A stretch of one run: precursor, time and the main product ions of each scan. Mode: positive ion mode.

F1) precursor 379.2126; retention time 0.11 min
# m/z|Relative intensity
214.9535|999
258.9570|281
256.9652|188
257.0008|151
149.0228|118
196.9442|108
275.0105|94
172.9456|80
154.9319|80
296.9601|77
319.0107|73
280.1037|71
379.2079|70
232.9608|70
249.0699|68
318.9595|62
257.9679|59
279.0913|49

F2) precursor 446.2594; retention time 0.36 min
# m/z|Relative intensity
179.0320|999
177.0352|732
285.0342|571
340.0316|520
338.0344|458
287.0311|395
181.0289|217
232.0327|161
283.0377|132
429.2149|131
393.0319|82
88.0601|82
336.0380|76
230.0366|71
234.0296|60
391.0346|58
342.0305|54
196.0582|52

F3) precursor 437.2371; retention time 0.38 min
# m/z|Relative intensity
114.8939|999
272.8233|551
294.8750|491
112.8955|418
354.8838|416
296.8712|413
116.8913|287
278.9098|220
256.8531|203
136.9409|199
338.9055|173
377.0999|162
278.8915|152
300.9592|130
320.7141|118
355.1151|106
360.0684|89
280.8994|79

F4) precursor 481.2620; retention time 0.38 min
# m/z|Relative intensity
136.9401|999
218.9429|709
316.9206|680
300.9463|633
234.9167|197
382.9492|123
398.9218|106
284.9723|74
202.9686|60

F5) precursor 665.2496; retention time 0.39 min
# m/z|Relative intensity
665.2505|999
292.8760|424
112.8947|324
294.8758|289
136.9401|233
468.7864|227
268.8315|214
566.9339|192
302.9431|179
482.9238|158
605.2454|148
300.9470|148
234.9149|148
114.8929|144
138.9371|142
316.9181|135
218.9433|133
566.7533|116

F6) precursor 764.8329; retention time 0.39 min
# m/z|Relative intensity
294.8750|999
292.8756|886
666.7048|782
270.8278|593
584.6960|550
486.7169|451
112.8948|398
268.8331|345
114.8935|308
136.9400|299
510.7625|292
308.8488|273
508.7607|267
310.8506|264
664.7109|253
666.8817|242
218.9436|239
262.7576|221

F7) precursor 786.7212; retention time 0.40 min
# m/z|Relative intensity
786.7294|999
688.7460|314
292.8741|294
606.7492|291
508.7653|223
294.8719|215
524.7391|180
590.7988|176
270.8289|171
310.8459|135
268.8290|127
426.7615|118
688.5817|113
492.8214|107
450.8121|97
490.8276|94
112.8948|93
588.7971|92

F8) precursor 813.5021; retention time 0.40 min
# m/z|Relative intensity
136.9390|999
332.8912|722
332.9090|682
270.8309|675
294.8688|629
234.9164|612
316.9163|607
292.8787|602
218.9377|596
308.8515|554
596.8775|537
300.9409|496
633.7935|461
488.8348|421
415.8802|404
632.7731|396
723.7018|394
286.8037|372

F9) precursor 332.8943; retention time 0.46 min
# m/z|Relative intensity
136.9406|999
234.9174|801
332.8911|209

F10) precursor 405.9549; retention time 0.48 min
# m/z|Relative intensity
346.0199|999
405.9572|954
302.0256|128
284.0207|69
361.9522|40
242.0102|38
258.0407|34
115.1238|31
214.0495|25
389.1776|24
328.0054|23
367.9920|21

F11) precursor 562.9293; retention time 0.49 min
# m/z|Relative intensity
562.9288|999
300.9468|565
136.9399|418
218.9451|384
464.9386|356
480.9199|321
316.9181|292
464.9643|221
503.1942|209
292.8757|175
442.9414|147
202.9718|133
284.9783|118
398.9411|116
112.8982|96
502.8822|78
160.8968|74
308.8468|74

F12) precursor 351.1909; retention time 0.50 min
# m/z|Relative intensity
186.9970|999
112.8964|448
104.9915|374
334.2159|308
268.9962|277
59.0607|130
112.9025|60

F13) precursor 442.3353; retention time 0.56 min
# m/z|Relative intensity
425.3093|999
442.3400|527
175.1320|177
117.0926|140
233.1808|132
59.0519|94
405.9492|68
407.2375|64
405.9777|36
348.2466|30
251.1760|25
425.4303|24
57.0388|21

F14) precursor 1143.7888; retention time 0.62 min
# m/z|Relative intensity
393.2853|999
768.5355|739
376.2586|539
751.5070|332
1143.7849|176

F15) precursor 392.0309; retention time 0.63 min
# m/z|Relative intensity
332.0493|999
376.2522|493
375.2512|385
208.0449|262
288.0566|225
375.2285|192
331.0388|181
376.2798|176
293.1880|170
287.0545|168
149.0195|151
270.0430|136
85.0314|92
332.0724|90
182.0647|89
252.0308|79
242.0558|77
113.0568|70

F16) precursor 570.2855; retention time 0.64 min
# m/z|Relative intensity
195.0363|999
570.2863|900
116.9683|140
134.9790|27
336.2181|22

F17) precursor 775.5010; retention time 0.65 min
# m/z|Relative intensity
775.4913|999
399.2439|674
400.2484|390
398.2394|364
453.1667|18
376.2701|14

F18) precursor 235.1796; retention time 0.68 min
# m/z|Relative intensity
86.0985|999
235.1815|486
58.0682|127
85.8304|30
86.7063|26

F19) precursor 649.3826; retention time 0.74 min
# m/z|Relative intensity
235.1809|999
415.2167|321
414.2172|177
86.0968|27

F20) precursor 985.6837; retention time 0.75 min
# m/z|Relative intensity
235.1805|999
610.4288|987
985.6806|229
376.2611|39

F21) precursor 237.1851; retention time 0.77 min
# m/z|Relative intensity
237.1869|999
116.9687|527
195.0364|473
86.0981|314
87.1012|303
88.1040|79
134.9783|50
88.9377|44
98.9768|42
114.9523|27
58.0683|24
158.9983|23
159.0319|14
152.9923|14
59.0710|12

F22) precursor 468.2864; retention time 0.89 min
# m/z|Relative intensity
184.0729|999
451.1631|467
100.1128|396
427.1343|267
395.1078|233
283.1750|222
451.3597|214
415.3158|210
451.3375|191
433.3309|174
450.2940|156
450.3671|149
377.0990|143
331.1279|89
175.0184|78
133.0848|72
432.3391|71
387.3251|69

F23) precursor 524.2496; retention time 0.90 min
# m/z|Relative intensity
451.1626|999
395.1020|219
331.1294|139
524.2472|117
433.1553|87
387.1937|80
377.0906|67
507.2243|64
339.0367|24

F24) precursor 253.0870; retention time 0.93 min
# m/z|Relative intensity
195.0362|999
116.9683|671
59.0631|297
253.0899|116
134.9780|48
114.9513|24
88.9389|24
152.9886|22

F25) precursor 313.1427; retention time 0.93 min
# m/z|Relative intensity
149.0225|999
91.0546|604
205.0841|178
296.2234|142
105.0676|57
296.2439|47
119.0930|45
239.0641|43
121.0329|30
89.0952|26
295.2258|24
278.2078|23
239.0750|21
59.0608|21

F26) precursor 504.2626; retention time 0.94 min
# m/z|Relative intensity
446.1373|999
285.0943|615
383.9642|510
443.9857|414
407.3420|274
100.1117|218
253.9754|174
217.0144|168
295.9911|123
424.3804|109
443.9667|101
339.9788|93
487.4246|88
469.3824|86
461.9969|86
281.2433|80
487.3249|70
401.9921|69

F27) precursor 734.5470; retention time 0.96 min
# m/z|Relative intensity
674.1816|999
616.1761|978
734.5524|969
614.1565|781
559.1476|122
717.5131|116
559.1226|60
570.1832|53
557.1572|51
570.1586|44
674.2580|43
233.1709|42
617.1826|40
616.2688|37
560.1462|34
59.0532|27
572.1795|26
498.1518|21

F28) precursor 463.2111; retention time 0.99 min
# m/z|Relative intensity
463.2119|999
59.0630|229
376.2578|162
381.1060|37
446.2234|28
365.1436|25
445.3190|25
88.0750|22
399.3435|21
381.1256|20
403.1411|18
195.0353|16
427.3005|12
403.1589|12
446.1295|9
427.3224|9
405.2200|6
402.9391|6

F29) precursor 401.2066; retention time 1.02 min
# m/z|Relative intensity
59.0626|999
289.0574|116
300.1580|79
348.2786|53
296.9513|49
296.9790|49
341.1084|32
338.9580|31
314.9716|30
296.9666|29
289.0842|29
239.1242|26
185.1269|23
383.3268|22
88.0858|21
338.9808|21
319.2151|20

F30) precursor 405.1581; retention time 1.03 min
# m/z|Relative intensity
349.1056|999
346.0177|688
293.0363|539
175.0165|483
387.7815|425
347.1593|402
388.1960|364
349.0833|337
59.0617|325
345.2326|229
343.0622|228
278.9935|206
396.2960|184
388.3320|182
370.2394|178
387.3273|121
370.3059|119
83.0545|112

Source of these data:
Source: Homo sapiens
Method: QTOF positive mode
Treatment: electroconvulsive therapy
Time: baseline before first ECT
Material: blood plasma
Clinical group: treatment-resistant depression
Dataset: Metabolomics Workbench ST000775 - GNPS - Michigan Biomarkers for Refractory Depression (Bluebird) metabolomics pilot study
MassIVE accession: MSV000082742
